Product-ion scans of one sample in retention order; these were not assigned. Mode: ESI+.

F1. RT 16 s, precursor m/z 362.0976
          m/z (Th) relative abundance
           97.0283                  4
          127.0388                 15
          145.0509                  9
          170.9962                  4
          177.0073                  6
          182.0345                  5
          185.0410                 23
          189.0056                  4
          191.0384                 16
          200.0437                 15
          203.0523                100
          219.0147                  7
          237.0268                  5
          261.0240                  6
          279.0381                 14
          281.0703                  3
          321.0495                  4

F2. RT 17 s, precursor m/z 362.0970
          m/z (Th) relative abundance
          119.0177                  5
          127.0387                 23
          145.0495                 16
          147.0285                  6
          155.0280                  5
          158.9949                  5
          177.0042                  8
          185.0424                 29
          191.0375                 23
          200.0442                 21
          201.0030                  5
          203.0526                100
          207.0177                  9
          219.0170                 10
          231.0147                  5
          237.0288                  5
          261.0259                  8
          279.0396                 25
          281.0742                  6
          305.0831                  5
          321.0443                  4

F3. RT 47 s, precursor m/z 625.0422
          m/z (Th) relative abundance
          477.9901                  4
          540.0058                 10
          558.0173                  4
          622.0287                100
          623.0322                 18

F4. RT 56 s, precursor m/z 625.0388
          m/z (Th) relative abundance
          477.9897                  4
          540.0068                 10
          558.0164                  3
          622.0293                100
          623.0315                 18

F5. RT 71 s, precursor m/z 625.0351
          m/z (Th) relative abundance
          477.9897                  4
          540.0052                 10
          558.0167                  3
          622.0288                100
          623.0324                 18

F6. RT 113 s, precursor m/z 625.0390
          m/z (Th) relative abundance
          477.9887                  4
          540.0063                 10
          558.0167                  4
          622.0289                100
          623.0322                 19

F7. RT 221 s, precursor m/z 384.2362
          m/z (Th) relative abundance
          156.1361                 20
          178.1175                 17
          183.1472                 40
          184.1487                  6
          203.1211                  5
          205.1302                100
          206.1320                  8

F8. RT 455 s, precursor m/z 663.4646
          m/z (Th) relative abundance
          622.0253                 13
          663.4658                100

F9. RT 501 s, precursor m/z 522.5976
          m/z (Th) relative abundance
          519.2618                  4
          522.5974                100

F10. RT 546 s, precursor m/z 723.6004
          m/z (Th) relative abundance
          723.6013                100

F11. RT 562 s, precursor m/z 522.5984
          m/z (Th) relative abundance
          270.3133                  2
          520.5797                  1
          522.5989                100

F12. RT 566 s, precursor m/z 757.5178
          m/z (Th) relative abundance
          184.0617                  5
          755.4584                  6
          757.5175                100

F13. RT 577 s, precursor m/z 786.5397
          m/z (Th) relative abundance
          157.1037                  7
          184.0729                  5
          186.1228                  4
          786.5397                100

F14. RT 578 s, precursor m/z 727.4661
          m/z (Th) relative abundance
          417.2515                  5
          704.4691                  6
          727.4726                100

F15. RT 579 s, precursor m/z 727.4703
          m/z (Th) relative abundance
          704.4548                  6
          704.9681                  7
          727.4707                100

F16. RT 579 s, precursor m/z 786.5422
          m/z (Th) relative abundance
          184.0718                  4
          389.2477                  5
          679.4634                  8
          786.5364                100

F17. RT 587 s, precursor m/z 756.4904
          m/z (Th) relative abundance
          733.4969                  4
          756.4921                100

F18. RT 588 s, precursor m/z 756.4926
          m/z (Th) relative abundance
          117.0931                  4
          203.1275                  4
          533.3315                  4
          591.3767                  7
          649.4160                  6
          733.4873                  6
          756.4910                100

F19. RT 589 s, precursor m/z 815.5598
          m/z (Th) relative abundance
          117.0904                  5
          273.1847                  5
          447.2965                  9
          815.5612                100

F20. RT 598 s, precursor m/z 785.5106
          m/z (Th) relative abundance
           87.0446                 14
          475.2878                  6
          533.3347                  5
          591.3688                  6
          762.5145                  5
          785.5130                100

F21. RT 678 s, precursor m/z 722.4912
          m/z (Th) relative abundance
          439.1980                  7
          440.2010                  4
          495.2677                 82
          496.2669                 20
          497.2713                  4
          551.3283                100
          552.3286                 31
          553.3393                  3
          607.3907                 98
          608.2870                  4
          608.3948                 42
          609.3932                  8
          663.4536                 80
          664.4567                 37
          665.4612                  4
          685.3452                  3
          685.4378                 56
          686.4396                 13

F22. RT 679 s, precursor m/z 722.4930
          m/z (Th) relative abundance
          439.2076                 11
          440.2069                  6
          495.2683                 58
          496.2721                 17
          497.2680                  4
          551.3304                 87
          552.3376                 33
          553.3373                  6
          607.3915                100
          608.3945                 41
          609.3930                  7
          663.4570                 70
          664.4577                 27
          665.4538                  6
          685.4364                 63
          686.4381                 15

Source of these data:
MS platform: maXis
Run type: blank
Method: C18 LC-MS/MS positive mode, maXis
Study: Leptospira-media-test
